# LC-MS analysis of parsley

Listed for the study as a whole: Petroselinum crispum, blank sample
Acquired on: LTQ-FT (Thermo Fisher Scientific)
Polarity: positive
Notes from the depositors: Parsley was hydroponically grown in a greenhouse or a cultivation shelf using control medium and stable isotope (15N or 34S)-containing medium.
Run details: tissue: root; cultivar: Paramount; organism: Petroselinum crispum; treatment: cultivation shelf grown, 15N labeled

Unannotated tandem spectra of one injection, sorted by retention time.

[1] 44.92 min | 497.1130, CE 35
{"mz_array": [213.071,315.010,321.253,335.037,367.119,416.906,442.813,452.295,453.263,461.236,479.055,485.664],
 "intensity_array": [3,4,2,3,3,2,6,2,6,26,100,3]}

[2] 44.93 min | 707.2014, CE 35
{"mz_array": [241.301,266.962,271.221,377.196,383.394,385.089,459.037,519.373,521.580,525.222,531.533,534.324,537.181,542.517,549.389,559.334,561.725,617.457,619.051,640.034,645.836,663.406,671.350,680.095,688.544,689.327,694.805,698.602],
 "intensity_array": [10,10,42,17,16,16,15,17,24,14,18,12,17,13,25,18,15,11,19,32,12,22,46,12,38,100,36,14]}

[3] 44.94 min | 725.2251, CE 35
{"mz_array": [211.035,213.068,230.960,234.981,249.050,269.165,273.100,301.284,315.029,317.073,319.212,320.994,339.045,357.076,405.230,417.095,423.059,425.268,441.014,443.101,444.239,459.234,461.111,462.134,476.086,477.207,479.088,496.871],
 "intensity_array": [17,6,12,2,6,3,14,3,2,3,10,5,22,16,6,3,4,15,7,42,2,7,100,4,3,3,59,7]}

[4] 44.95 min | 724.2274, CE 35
{"mz_array": [210.981,213.073,216.973,223.057,231.040,235.227,249.112,254.869,273.072,301.088,315.008,319.109,321.033,339.129,356.967,359.222,404.984,422.948,425.126,441.005,443.258,459.151,460.530,461.189,476.262,478.442,479.114,497.045],
 "intensity_array": [16,7,2,3,15,6,5,3,13,4,4,12,5,25,20,2,3,5,14,8,38,10,10,100,7,8,58,6]}

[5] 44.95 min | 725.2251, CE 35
{"mz_array": [211.123,213.144,231.048,235.054,248.945,253.062,267.143,273.142,301.226,314.992,319.136,320.315,321.087,339.076,357.062,405.147,423.214,425.041,441.062,443.094,444.242,459.130,461.071,462.196,477.132,479.031,480.111,497.021],
 "intensity_array": [16,8,11,3,8,2,3,14,4,2,11,2,5,22,16,5,4,16,6,43,4,9,100,11,5,61,7,9]}

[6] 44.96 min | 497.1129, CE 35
{"mz_array": [226.917,231.081,249.110,328.315,339.003,356.984,367.214,433.353,434.472,443.198,453.306,461.085,478.499,479.118,487.690],
 "intensity_array": [2,4,4,2,2,3,4,4,2,8,7,46,23,100,2]}

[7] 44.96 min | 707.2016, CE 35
{"mz_array": [249.102,266.826,268.146,271.157,317.221,351.426,395.415,396.318,473.563,485.289,515.284,525.470,529.980,544.544,552.869,559.345,567.388,587.273,613.537,642.763,643.809,663.567,671.333,674.604,685.308,688.431,689.402,698.500],
 "intensity_array": [27,13,16,48,22,12,19,11,15,27,17,22,15,58,12,14,21,17,31,46,11,14,35,12,11,100,100,19]}

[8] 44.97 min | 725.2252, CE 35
{"mz_array": [211.165,212.968,230.984,234.985,248.825,253.142,273.057,284.921,301.266,319.166,321.091,339.086,357.147,405.294,425.168,441.028,443.130,444.153,459.105,461.102,462.189,476.223,477.178,479.051,480.114,496.918],
 "intensity_array": [16,10,14,3,8,3,11,2,4,12,6,23,16,6,16,6,49,2,8,100,6,2,4,55,4,10]}

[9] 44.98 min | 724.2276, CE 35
{"mz_array": [211.014,212.958,223.184,230.989,235.118,241.234,249.183,255.053,273.103,301.247,314.923,319.201,320.972,339.124,357.029,405.433,423.047,425.192,435.293,441.090,443.140,459.203,461.078,476.079,477.928,478.989,496.865,594.093],
 "intensity_array": [19,10,4,29,3,4,4,4,10,4,4,19,10,35,21,6,9,22,6,7,65,10,100,3,3,63,19,3]}

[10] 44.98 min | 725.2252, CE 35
{"mz_array": [211.101,212.241,213.019,230.928,235.162,249.106,253.111,266.981,273.023,301.142,315.139,319.144,321.099,339.053,356.983,405.216,423.099,425.183,441.134,443.062,444.133,459.064,461.069,462.157,477.164,479.017,480.004,496.930],
 "intensity_array": [17,3,10,15,3,8,3,3,14,4,3,14,8,23,19,6,5,17,9,52,6,10,100,12,5,74,8,11]}

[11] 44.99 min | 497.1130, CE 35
{"mz_array": [231.122,315.200,367.289,375.127,389.195,425.233,443.305,453.332,461.119,479.043],
 "intensity_array": [3,2,2,2,2,2,5,4,28,100]}

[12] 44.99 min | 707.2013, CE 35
{"mz_array": [206.967,249.020,266.716,271.231,277.043,377.323,441.300,461.251,509.372,525.295,539.410,545.603,558.915,560.227,575.557,577.340,583.556,585.507,629.249,630.726,644.669,653.471,657.514,667.418,669.004,670.413,671.648,689.277],
 "intensity_array": [69,86,78,100,33,20,37,22,22,63,32,67,51,26,33,50,36,30,41,24,33,20,29,22,42,25,86,68]}

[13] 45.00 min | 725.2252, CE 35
{"mz_array": [211.106,212.983,230.926,235.163,249.172,253.042,273.048,301.242,315.112,317.025,319.095,321.040,338.977,357.155,405.117,423.107,425.051,441.048,443.088,444.148,459.293,461.178,462.164,477.051,479.034,480.192,496.900],
 "intensity_array": [18,9,15,4,6,4,14,5,3,3,12,6,26,17,4,4,20,8,51,4,7,100,5,3,60,5,9]}

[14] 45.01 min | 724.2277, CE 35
{"mz_array": [211.038,213.055,222.964,231.000,235.066,241.162,249.202,253.080,265.959,273.053,296.941,301.092,319.167,321.096,327.025,339.060,357.129,405.192,423.071,425.170,441.185,443.074,459.271,461.150,476.277,479.051,497.047,705.378],
 "intensity_array": [21,9,2,16,3,3,5,3,2,10,3,4,12,5,3,22,18,4,5,24,6,52,7,100,3,67,10,2]}

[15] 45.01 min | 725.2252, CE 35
{"mz_array": [211.011,212.940,230.957,235.010,249.078,253.185,267.021,273.122,315.041,319.147,320.351,321.090,339.054,356.969,405.284,423.112,425.061,441.068,442.485,443.169,444.223,459.110,461.074,462.120,476.986,479.045,480.150,496.883],
 "intensity_array": [17,10,11,4,6,3,2,11,2,11,2,5,27,16,5,3,18,6,5,37,4,8,100,9,4,65,7,11]}

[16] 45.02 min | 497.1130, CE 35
{"mz_array": [231.024,272.890,315.120,357.299,443.097,453.381,461.127,478.367,479.053],
 "intensity_array": [3,3,2,3,6,5,33,11,100]}

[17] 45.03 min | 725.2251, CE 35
{"mz_array": [211.048,212.908,230.987,235.106,249.109,253.115,273.136,301.217,315.042,319.141,321.142,332.903,339.069,357.118,405.213,423.278,425.074,441.136,443.072,444.117,459.129,461.066,462.185,476.961,479.005,480.169,496.985],
 "intensity_array": [16,10,15,4,7,3,12,4,3,12,5,2,24,16,5,6,19,7,47,3,8,100,5,3,65,3,11]}

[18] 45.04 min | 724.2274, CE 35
{"mz_array": [211.198,213.029,231.104,235.126,236.945,249.130,273.111,301.211,319.203,321.280,339.102,357.101,405.213,423.246,425.125,441.093,443.165,459.044,461.099,475.701,479.104,496.796,689.048],
 "intensity_array": [9,9,8,6,2,7,12,3,16,4,27,11,8,7,17,6,43,7,100,2,51,6,4]}

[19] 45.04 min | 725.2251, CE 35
{"mz_array": [211.078,212.999,230.978,235.073,249.067,253.168,267.087,273.050,301.179,315.087,316.971,319.174,321.188,339.046,357.026,405.217,423.102,425.041,441.042,443.097,444.144,459.138,461.101,462.192,477.146,479.010,480.179,496.974],
 "intensity_array": [16,10,12,4,6,2,2,11,4,2,2,11,5,23,16,4,5,18,8,45,5,9,100,9,4,72,6,10]}

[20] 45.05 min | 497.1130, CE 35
{"mz_array": [230.866,339.198,443.049,453.336,461.138,479.122],
 "intensity_array": [2,2,6,4,29,100]}

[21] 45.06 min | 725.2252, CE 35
{"mz_array": [211.126,213.043,230.976,235.108,249.177,253.109,273.092,301.275,319.230,320.679,321.326,339.092,357.121,405.176,417.164,423.137,425.177,441.119,442.466,443.161,444.241,459.110,461.071,462.157,477.179,479.019,480.056,496.936],
 "intensity_array": [19,8,14,4,6,3,15,4,14,4,3,24,17,6,3,3,18,4,3,43,3,10,100,8,3,68,5,14]}

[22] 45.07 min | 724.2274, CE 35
{"mz_array": [211.089,213.087,223.182,230.952,235.141,249.022,266.035,273.177,299.172,301.103,315.129,317.119,319.125,321.087,338.975,356.997,375.122,405.051,423.172,425.080,441.179,442.488,443.185,459.198,461.224,479.030,496.883,688.391],
 "intensity_array": [19,5,5,15,6,4,2,15,3,3,3,3,13,8,27,22,3,6,4,22,9,5,46,12,100,65,9,3]}

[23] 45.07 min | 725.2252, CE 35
{"mz_array": [211.099,213.135,231.146,234.940,248.899,253.136,267.169,273.057,301.218,319.108,321.234,339.060,357.028,405.208,423.154,424.501,425.136,426.190,441.125,443.109,444.133,459.207,461.086,462.173,477.115,479.027,480.112,496.932],
 "intensity_array": [19,8,13,4,7,3,2,13,4,14,6,22,19,6,5,5,14,3,8,52,6,10,100,12,6,72,6,10]}

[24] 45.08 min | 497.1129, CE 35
{"mz_array": [212.922,231.020,249.082,273.112,339.158,345.156,357.005,367.282,376.856,401.100,431.853,432.466,435.175,443.103,451.483,452.238,453.277,461.126,478.548,479.162,480.553,485.404],
 "intensity_array": [3,8,3,4,4,2,2,3,3,3,2,3,3,12,3,3,4,63,40,100,2,2]}

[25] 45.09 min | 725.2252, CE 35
{"mz_array": [211.024,213.121,231.153,235.176,248.943,273.071,301.339,315.002,317.029,319.099,321.044,339.029,357.023,375.006,405.115,423.173,424.470,425.122,440.959,443.066,444.221,459.044,461.105,462.264,477.038,479.009,480.171,496.896],
 "intensity_array": [21,9,10,3,9,13,4,3,3,18,7,22,19,2,6,4,3,19,7,51,4,10,100,5,2,68,4,11]}

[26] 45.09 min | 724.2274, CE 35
{"mz_array": [211.074,212.945,230.903,235.031,249.038,263.227,273.254,291.218,301.176,315.022,319.246,321.072,339.079,356.965,375.149,405.268,423.015,425.224,441.254,443.257,459.227,461.126,477.974,478.579,479.197,496.909],
 "intensity_array": [19,9,11,7,5,3,8,2,3,2,18,6,23,17,2,7,4,23,6,42,7,100,3,6,54,3]}

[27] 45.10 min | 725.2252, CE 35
{"mz_array": [211.146,213.154,231.020,235.144,248.968,253.148,267.102,273.069,301.209,315.156,317.082,319.119,321.109,339.075,357.034,405.166,423.101,425.088,441.009,443.089,444.143,459.004,461.132,462.126,477.062,479.008,480.036,496.845],
 "intensity_array": [16,9,14,4,8,2,2,11,4,2,2,14,5,22,19,6,5,15,8,44,5,10,100,9,6,63,7,9]}

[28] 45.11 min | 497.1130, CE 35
{"mz_array": [249.005,273.099,315.225,317.232,357.039,367.336,373.197,424.929,443.141,451.179,452.552,453.342,459.919,461.138,469.389,478.372,479.202,488.287],
 "intensity_array": [4,3,5,3,4,2,3,2,13,2,4,3,3,32,2,15,100,4]}

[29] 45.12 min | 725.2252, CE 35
{"mz_array": [211.052,213.049,231.027,235.162,248.904,253.081,254.943,273.045,301.147,315.105,319.211,321.163,339.217,357.205,405.293,423.082,425.059,441.011,443.085,444.177,459.235,460.546,461.157,462.256,478.963,480.104,496.980],
 "intensity_array": [27,12,16,4,11,3,2,13,3,3,17,5,21,16,8,7,19,12,57,3,8,13,100,6,76,5,10]}

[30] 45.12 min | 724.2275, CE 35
{"mz_array": [211.059,213.034,231.121,235.097,248.082,248.962,253.108,265.994,269.211,273.128,300.951,315.121,319.260,321.175,339.024,357.050,405.391,423.275,425.120,440.439,441.228,443.074,459.099,461.113,476.133,478.961,496.865,705.208],
 "intensity_array": [18,10,12,2,4,7,2,2,2,9,3,2,9,6,20,20,5,5,19,2,4,39,13,100,4,50,7,3]}
